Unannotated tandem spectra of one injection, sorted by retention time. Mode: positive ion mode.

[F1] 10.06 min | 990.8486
strong (> 50 %): 967.8441 967.7148 952.7457. medium (10–50 %): 990.8386 954.8504 954.7609 951.7451. weak (≤ 10 %): 973.6990 968.7087 954.6612 953.7474 951.6812 950.7659 940.8281 937.8016 879.7328 825.6805 599.5005 575.5052 88.1123.

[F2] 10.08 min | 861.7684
strong (> 50 %): 861.7682. medium (10–50 %): 858.7606 599.5049 561.4896 59.0625. weak (≤ 10 %): 859.0201 844.7336 841.7298 823.7183 603.5283 602.5204 601.5213 589.5235 587.5049 585.4893 577.5198 575.5019 573.4904 571.4753 565.5125 564.5020 563.5040 562.4877 559.4743 339.2909 337.2732 263.2367 261.2219.

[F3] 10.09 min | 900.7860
strong (> 50 %): 900.7857. medium (10–50 %): 883.7512 882.7567 864.7176 861.7608. weak (≤ 10 %): 865.7335 858.7511 627.5239 626.5189 625.5114 623.5054 609.4907 605.5328 604.5319 603.5223 602.5185 601.5077 600.5004 599.4965 579.5168 578.5090 577.5109 576.5049 575.4997 563.5056 561.4882 551.5013 537.4890.

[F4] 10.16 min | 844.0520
strong (> 50 %): 808.7416. medium (10–50 %): 829.7272 563.5048 549.4849 537.4899 535.4736 523.4777 509.4579. weak (≤ 10 %): 811.7420 811.7104 605.5488 601.5180 591.5516 577.5201 575.5062 573.4979 565.5350 551.5083 547.4719 523.4487 521.4592 517.4640 507.4324 313.2768 261.2196 239.2416.

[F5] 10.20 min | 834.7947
strong (> 50 %): 575.5042 561.4886 537.4882 535.4733. medium (10–50 %): 601.5222 599.5082 589.5211 563.5043 549.4898 547.4726. weak (≤ 10 %): 832.0903 817.7285 799.7185 603.5321 591.5355 577.5192 551.5068 533.4547 521.4548 313.2734 299.2578 265.2519 263.2371 245.2277 239.2357 225.2194.

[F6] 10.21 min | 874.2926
strong (> 50 %): 857.7534 601.5120 600.5083 577.5116 576.5071 575.5012. medium (10–50 %): 856.7509 855.7502 839.7438 603.5277 602.5244 599.5062 579.5276 578.5236 574.4930 573.4896. weak (≤ 10 %): 871.9888 838.7420 604.5400 340.2937 339.2885 337.2735 314.2782 313.2745 264.2410 263.2359 262.2253 261.2213.

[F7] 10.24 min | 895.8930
strong (> 50 %): 881.7645. medium (10–50 %): 839.7165. weak (≤ 10 %): 881.6794 863.7575 625.5132 603.5457 601.5231 599.5047 597.4844 551.5002 88.1128.

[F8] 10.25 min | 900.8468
strong (> 50 %): 883.7686 603.5264 602.5226 601.5123 600.5071. medium (10–50 %): 881.7646 865.7607 627.5282 626.5244 605.5414 604.5399 599.5030 577.5122 576.5077. weak (≤ 10 %): 897.9252 895.7506 839.7172 629.5401 625.5202 598.4928 579.5292 578.5252 575.5034 551.4982 340.2932 339.2892 263.2372 261.2223.

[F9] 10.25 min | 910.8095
strong (> 50 %): 905.7527. medium (10–50 %): 903.7462 892.8518 589.5220. weak (≤ 10 %): 893.7646 828.7153 637.5204 630.6163 625.5195 623.5046 613.5198 612.6099 611.5043 601.5197 591.5352 577.5212 563.5032 327.2894 287.2381 269.2276 262.2526 203.1786.

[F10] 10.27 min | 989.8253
strong (> 50 %): 974.8229. medium (10–50 %): 989.8297 982.8889 968.8635 954.7641. weak (≤ 10 %): 982.8173 982.7697 982.7387 975.8032 974.9513 957.7891 939.8173 929.7075 904.7488 701.5730 701.5403 677.5389 675.5361 653.5704 653.5447 652.5329 651.5328 629.5557 628.5482 627.5311 625.5184 601.5263 59.0627.

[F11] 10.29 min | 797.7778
strong (> 50 %): 524.4767 523.4738. medium (10–50 %): 580.5392 579.5376 552.5082 551.5051 496.4465 495.4423. weak (≤ 10 %): 795.2001 608.5694 239.2376 211.2046.

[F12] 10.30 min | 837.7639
strong (> 50 %): 577.5204 549.4893 523.4739. medium (10–50 %): 837.7615 551.5049. weak (≤ 10 %): 822.7632 605.5516 579.5385 521.4584 313.2726 265.2528 247.2451 239.2363 211.2057.

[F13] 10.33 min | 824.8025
strong (> 50 %): 551.4947 369.3529. medium (10–50 %): 688.6038 579.5259 578.5226 553.5099 552.5068 550.4920 549.4882 525.4791 524.4762 523.4691. weak (≤ 10 %): 807.7299 671.5765 607.5649 606.5582 603.5330 577.5181 522.4620 495.4403 287.2695 259.2412 257.2276 243.2118 215.1792 175.1478 161.1322 147.1170.

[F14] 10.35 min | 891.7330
strong (> 50 %): 889.8020 886.7836. medium (10–50 %): 589.5169. weak (≤ 10 %): 871.8492 869.7659 868.8441 863.8182 863.7693 827.7128 824.7706 615.5211 613.5229 603.5355 602.5172 601.5228 599.5073 592.5226 591.5333 590.5181 587.5022 577.5259 563.5057 551.5021 59.0626.

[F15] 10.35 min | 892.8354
strong (> 50 %): 889.7942. medium (10–50 %): 892.8401 886.7889 868.8461 589.5130. weak (≤ 10 %): 889.9062 871.8582 869.7637 863.7734 827.7231 824.7585 613.5308 603.5284 601.5198 599.4968 592.5396 591.5359 587.5162 587.4930 577.5374 576.4890 575.5188 575.4987 565.5153 563.5050 551.5142 88.1128 59.0627.

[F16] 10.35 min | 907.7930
strong (> 50 %): 892.7721 889.8030. medium (10–50 %): 891.8030 891.7435 886.7899. weak (≤ 10 %): 886.8554 875.7288 872.7634 869.7632 868.8432 863.7798 824.7667 625.5142 603.5365 601.5226 599.5062 599.4824 591.5395 589.5159 587.5004 579.5362 577.5231 575.5067 88.1122.

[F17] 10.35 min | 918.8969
strong (> 50 %): 614.8953 613.8916. medium (10–50 %): 907.7691. weak (≤ 10 %): 916.4243 892.8251 892.7593 891.7980 889.7976 886.7845 615.9008 612.8860 88.1131.

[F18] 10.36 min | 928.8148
strong (> 50 %): 919.3597 614.8969 613.8915. medium (10–50 %): 928.8151. weak (≤ 10 %): 918.8447 918.3582 615.8964 612.8878 605.5514.

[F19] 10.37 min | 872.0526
strong (> 50 %): 810.7563 537.4888. medium (10–50 %): 575.5048 565.5194 551.5043 523.4710. weak (≤ 10 %): 855.7308 810.6027 599.5044 593.5552 579.5352 509.4586 239.2364 184.0745.

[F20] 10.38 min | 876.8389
strong (> 50 %): 603.5255 602.5224 579.5247 578.5212 577.5116 576.5066. medium (10–50 %): 859.7674 605.5403 601.5190 575.5027. weak (≤ 10 %): 874.7856 874.0017 841.7594 604.5399 574.4941 340.2927 339.2886 314.2786 313.2744 266.2564 265.2513 264.2405 263.2371 247.2399 246.2299 245.2261 240.2405 239.2367.

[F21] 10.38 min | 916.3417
strong (> 50 %): 916.3421 612.8867 611.8799. medium (10–50 %): 613.8928. weak (≤ 10 %): 913.4193 614.8964 610.8748 603.5280 602.5253 601.5203 579.5269 578.5242 577.5137 576.5087 575.5055 59.0627.

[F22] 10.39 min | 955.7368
strong (> 50 %): 950.8242. medium (10–50 %): 933.7932 651.5339 603.5341. weak (≤ 10 %): 677.5525 653.5538 649.5241 629.5507 627.5363 625.5189 601.5207 577.5199 575.5017 339.2890 313.2626.

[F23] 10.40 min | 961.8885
strong (> 50 %): 958.8795. medium (10–50 %): 959.3832 955.7614 879.7398. weak (≤ 10 %): 950.8201 102.1275.

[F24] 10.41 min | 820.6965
strong (> 50 %): 369.3525. medium (10–50 %): 820.6993 714.6232. weak (≤ 10 %): 697.5955 575.5018 547.4752 287.2733 273.2594 259.2404 257.2267 247.2426 243.2107 233.2284 229.1933 217.1937 215.1800 203.1780 189.1641 175.1478 161.1317 149.1330 147.1163 135.1145.

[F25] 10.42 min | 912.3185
strong (> 50 %): 603.5350 601.5195. medium (10–50 %): 912.3196 894.8666 883.7755 627.5369 599.5041 591.5350 577.5200. weak (≤ 10 %): 900.8012 895.7781 865.7682 625.5214 614.6234 613.5182 612.8898 611.8733 610.8741 609.8682 608.8589 607.8568 605.5495 589.5219 575.5048 339.2900 265.2523 264.2690 263.2364.

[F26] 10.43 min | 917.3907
strong (> 50 %): 613.8928 612.8862. medium (10–50 %): 915.8196 611.8809. weak (≤ 10 %): 914.4199 912.8058 897.8812 614.8959 610.8742.

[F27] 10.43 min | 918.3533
strong (> 50 %): 918.3547 613.8923. medium (10–50 %): 614.8987 612.8879. weak (≤ 10 %): 915.4154 611.8832.

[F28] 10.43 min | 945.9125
strong (> 50 %): 613.8950. medium (10–50 %): 918.3597 614.8981 612.8867. weak (≤ 10 %): 918.8663 918.7646 89.1146 88.1122.

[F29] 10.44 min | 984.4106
strong (> 50 %): 970.8887. medium (10–50 %): 945.8629. weak (≤ 10 %): 970.7941 970.7448 945.7765 945.7358 918.3610 613.8928 102.1278.

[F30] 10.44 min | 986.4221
strong (> 50 %): 970.8847. medium (10–50 %): 986.4194 984.8965. weak (≤ 10 %): 984.7789 984.7140 984.4142 970.7162 945.8667 945.8004 945.7192 918.3577 613.8964 102.1276 88.1123.

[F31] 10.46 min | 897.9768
strong (> 50 %): 836.7734 563.5046. medium (10–50 %): 577.5190 551.5015 549.4893 537.4891. weak (≤ 10 %): 881.7505 880.7426 601.5207 600.5118 599.4988 591.5370 579.5385 565.5189 535.4726 523.4741 313.2721 265.2555.

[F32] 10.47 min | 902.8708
strong (> 50 %): 885.7817 605.5406 604.5371 603.5257 602.5212 601.5136. medium (10–50 %): 867.7720 629.5417 628.5374 607.5568 606.5532 600.5066 579.5258 578.5220 577.5169. weak (≤ 10 %): 899.9259 898.7868 897.7832 884.8693 836.7729 627.5344 599.5043 576.5049 553.5095 552.5059 340.2918 339.2886 263.2356.

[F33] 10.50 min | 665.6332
strong (> 50 %): 370.3551 369.3526. medium (10–50 %): 371.3609. weak (≤ 10 %): 648.5811 368.3409 367.3341 288.2758 287.2743 273.2585 259.2435 257.2271 245.2264 244.2144 243.2102 233.2247 216.1858 215.1802 205.1914 203.1794 189.1637 175.1481 163.1461 162.1357 161.1322 149.1334 148.1205 147.1162 135.1167.

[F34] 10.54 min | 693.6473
strong (> 50 %): 673.5875 551.5040 371.3575 370.3551. medium (10–50 %): 372.3622 369.3517. weak (≤ 10 %): 676.6036 411.3241 397.3096 385.3124 305.2488 287.2702 260.2413 247.2405 239.2325 231.2091 205.1904 190.1650 189.1632 176.1479 175.1504 163.1449 162.1376 161.1302 149.1317 148.1169 147.1165 135.1158.

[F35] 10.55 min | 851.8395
strong (> 50 %): 578.5220 577.5182 552.5057 551.5034. medium (10–50 %): 606.5546 550.4924. weak (≤ 10 %): 849.0790 834.7656 824.7757 605.5511 580.5349 579.5351 576.6827 575.6812 549.4891 523.4749 314.2780 313.2739 266.2558 265.2524 240.2400 239.2366.

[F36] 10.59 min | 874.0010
strong (> 50 %): 369.3531. weak (≤ 10 %): 666.6201 601.5210 600.5055 577.5244 576.5118 575.5053 313.2872 287.2735 273.2582 261.2562 259.2427 257.2258 247.2421 243.2116 233.2272 229.1953 219.2104 217.1946 215.1793 203.1798 201.1633 189.1631 175.1487 161.1329 149.1329 147.1169 135.1165.

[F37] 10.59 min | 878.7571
strong (> 50 %): 605.5419 604.5394 579.5256 578.5222 577.5165. medium (10–50 %): 861.7855 603.5367 581.5418 580.5381 576.5086. weak (≤ 10 %): 876.0103 874.7889 873.7712 843.7702 607.5588 606.5549 575.5056 549.4890 369.3513 340.2921 339.2881 314.2770 313.2724 266.2558 265.2523 263.2360 240.2395 239.2369.

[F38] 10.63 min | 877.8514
strong (> 50 %): 604.5382 578.5212 577.5182. medium (10–50 %): 838.7904 603.5349 580.5372 579.5356 576.5070 575.5035 565.5219. weak (≤ 10 %): 875.0073 860.7808 842.7709 606.5527 605.5511 552.5070 551.5052 537.4896 369.3536 339.2895 313.2742 266.2547 265.2525 263.2366 239.2357.

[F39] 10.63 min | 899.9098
strong (> 50 %): 877.8074 604.5405 578.5243 577.5202. medium (10–50 %): 603.5357 580.5388 579.5355 576.5090 575.5042. weak (≤ 10 %): 860.7849 606.5546 605.5563 602.5190 601.5239 600.5078 339.2950 313.2751 266.2557 265.2536.

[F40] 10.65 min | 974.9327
strong (> 50 %): 943.8487 907.7771. weak (≤ 10 %): 646.5895 644.5639 102.1276 88.1120.

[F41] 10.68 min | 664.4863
strong (> 50 %): 649.5922. medium (10–50 %): 371.3587 369.3513 361.3108. weak (≤ 10 %): 647.5410 441.3727 387.3249 373.3103 367.3364 347.2965 301.2863 287.2788 243.2132.

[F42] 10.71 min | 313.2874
strong (> 50 %): 149.0218. medium (10–50 %): 287.2715 287.1871 205.0849 133.0992 91.0529. weak (≤ 10 %): 296.2169 287.1429 226.9847 203.1338 179.1791 163.1452 161.1306 159.1177 149.1321 147.1172 135.1150 131.0857 121.0988 119.0881 109.1062 102.1247 81.0671 62.9822 57.0743.

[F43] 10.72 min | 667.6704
strong (> 50 %): 370.3562 369.3524. weak (≤ 10 %): 650.5961 369.1826 288.2773 287.2741 273.2577 260.2446 259.2420 257.2269 247.2412 244.2141 243.2117 233.2270 229.1945 219.2108 217.1945 215.1799 203.1796 201.1647 189.1640 175.1480 162.1355 161.1320 149.1322 148.1196 147.1164 135.1165.

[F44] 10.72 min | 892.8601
strong (> 50 %): 890.8215 603.5371 593.5469 591.5367. medium (10–50 %): 619.5626 617.5527 605.5483 604.5375 592.5383 589.5201 577.5192. weak (≤ 10 %): 875.7878 873.7990 633.5812 618.5518 607.5605 606.5546 595.5580 594.5536 590.5186 579.5262 578.5192 575.5082 563.5021 339.2928 265.2526.

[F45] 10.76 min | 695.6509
strong (> 50 %): 369.3524. medium (10–50 %): 675.5997 666.6241 580.5379 371.3569 370.3546. weak (≤ 10 %): 695.6450 675.6918 649.5840 640.6339 372.3627 287.2756 273.2563 259.2429 257.2289 247.2434 243.2092 233.2292 215.1811 203.1777 175.1470 161.1324.

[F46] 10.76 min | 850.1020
strong (> 50 %): 697.5876 369.3508. medium (10–50 %): 666.6138 580.5399 577.5177 551.5032 371.3596 370.3574. weak (≤ 10 %): 697.6837 695.6516 695.6216 695.5514 675.6345 675.6093 675.5669 640.6201 616.1848 605.5488 604.5190 582.5495 578.5302 576.5104 575.5026 552.5144 550.4887 549.4929 372.3571 329.2424.

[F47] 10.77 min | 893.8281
strong (> 50 %): 893.8296 605.5518 579.5349 577.5200. weak (≤ 10 %): 878.8207 633.5872 620.5743 607.5659 606.5591 594.5532 593.5482 592.5368 591.5414 578.5259 575.6841 551.5005 549.4877 341.3069 313.2747 267.2681 265.2525 247.2419 239.2365 59.0621.

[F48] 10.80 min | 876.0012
strong (> 50 %): 605.5511. medium (10–50 %): 603.5334 602.5257 579.5363 578.5219 577.5201 576.5077. weak (≤ 10 %): 858.7512 604.5451 601.5202 575.4993 301.1417 265.2520.

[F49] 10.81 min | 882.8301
strong (> 50 %): 882.8295 875.7946. medium (10–50 %): 876.8052 608.5643 605.5520 603.5370 602.5245 581.5383 579.5334 578.5242 577.5197 576.5058. weak (≤ 10 %): 876.5519 858.7731 609.5672 607.5625 606.5502 604.5427 601.5215 583.5449 582.5467 580.5283 575.5068 553.5169 552.5060 551.5023.

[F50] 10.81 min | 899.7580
strong (> 50 %): 883.7755. medium (10–50 %): 886.7910. weak (≤ 10 %): 882.7703 869.7972 627.5273 602.5236 601.5208 600.5051 599.5037 589.5540.

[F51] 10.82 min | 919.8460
strong (> 50 %): 919.8499 899.7828 883.7786. medium (10–50 %): 886.7904. weak (≤ 10 %): 899.9018 882.7957 882.7498 869.8074 646.5896 632.5760 631.5681 627.5343 620.5706 619.5662 618.5525 606.5450 605.5508 604.5383 603.5464 602.5265 601.5198 600.5067 599.4979 592.5443 591.5456 589.5607 577.5201 59.0624.

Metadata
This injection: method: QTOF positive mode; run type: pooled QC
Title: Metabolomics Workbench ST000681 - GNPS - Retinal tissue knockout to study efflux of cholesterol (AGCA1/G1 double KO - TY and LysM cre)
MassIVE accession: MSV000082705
